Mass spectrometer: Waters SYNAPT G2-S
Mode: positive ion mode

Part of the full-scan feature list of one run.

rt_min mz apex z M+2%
23.59 283.2614 3.0e2 - -
23.67 331.2128 9.7e2 - -
23.67 600.4652 4.5e2 - -
23.67 181.1590 3.9e2 - -
23.67 224.0599 3.8e2 - -
23.67 794.7172 3.6e2 - -
23.67 479.2772 3.5e2 - -
23.67 780.7062 3.5e2 - -
23.67 786.2297 3.3e2 - -
23.67 184.1810 3.3e2 - -
23.67 101.0605 3.2e2 - -
23.67 165.1396 2.8e2 - -
23.67 561.3780 2.6e2 - -
23.67 700.5587 2.0e2 - -
23.73 629.3121 6.0e2 - -
23.73 439.1981 5.0e2 - -
23.73 473.3220 3.7e2 - -
23.73 407.3375 3.7e2 - -
23.73 828.2578 3.0e2 - -
23.73 175.1471 2.9e2 - -
23.73 690.1975 2.9e2 - -
23.73 644.4952 2.8e2 - -
23.79 327.3814 7.1e2 - -
23.79 411.1853 4.1e2 - -
23.79 485.3026 3.4e2 - -
23.79 236.1640 3.4e2 - -
23.79 817.6664 3.0e2 - -
23.79 505.1010 2.3e2 - -
23.87 763.2238 8.9e2 - -
23.87 348.1576 4.0e2 - -
23.92 328.2084 4.6e2 - -
23.92 717.3684 4.2e2 - -
23.92 629.3196 3.6e2 - -
23.92 709.1339 2.9e2 - -
23.92 848.7706 2.6e2 - -
23.92 728.5907 2.0e2 - -
24.00 142.0353 8.9e2 - -
24.00 291.9940 4.0e2 - -
24.00 788.6000 3.9e2 - -
24.00 454.2143 3.3e2 - -
24.00 605.3909 2.6e2 - -
24.00 239.1752 2.5e2 - -
24.06 727.2198 7.9e2 - -
24.06 371.2259 6.5e2 - -
24.06 367.1563 3.9e2 - -
24.06 210.2017 3.3e2 - -
24.06 267.9969 2.8e2 - -
24.06 805.4170 2.7e2 - -
24.06 298.3489 2.5e2 - -
24.14 611.3545 4.5e2 - -
24.14 540.4439 3.8e2 - -
24.14 564.3608 3.3e2 - -
24.14 694.1817 3.3e2 - -
24.14 820.7377 3.1e2 - -
24.14 227.2022 2.6e2 - -
24.20 226.1432 4.7e2 - -
24.20 838.2288 4.0e2 - -
24.20 210.1736 3.6e2 - -
24.20 135.0810 2.8e2 - -
24.20 724.5114 2.8e2 - -
24.26 752.2419 8.9e2 - -
24.26 213.2400 3.4e2 - -
24.26 789.6146 3.4e2 - -
24.26 369.1243 3.2e2 - -
24.26 109.1020 2.4e2 - -
24.34 708.1344 8.7e2 - -
24.34 210.1865 6.4e2 - -
24.34 388.2537 3.9e2 - -
24.34 837.7613 3.8e2 - -
24.34 831.6867 2.6e2 - -
24.34 584.4694 2.5e2 - -
24.40 537.1694 1.0e3 - -
24.40 834.7478 3.8e2 - -
24.40 296.2951 3.5e2 - -
24.47 723.5134 6.2e2 - -
24.47 457.2702 6.2e2 - -
24.47 628.4952 3.6e2 - -
24.47 803.6500 3.5e2 - -
24.47 278.9519 3.2e2 - -
24.53 292.1913 4.3e2 - -
24.53 485.3048 3.6e2 - -
24.53 129.1026 3.2e2 - -
24.61 503.1095 6.8e2 - -
24.61 134.0713 2.7e2 - -
24.67 461.1918 3.1e2 - -
24.73 431.0853 2.6e2 - -
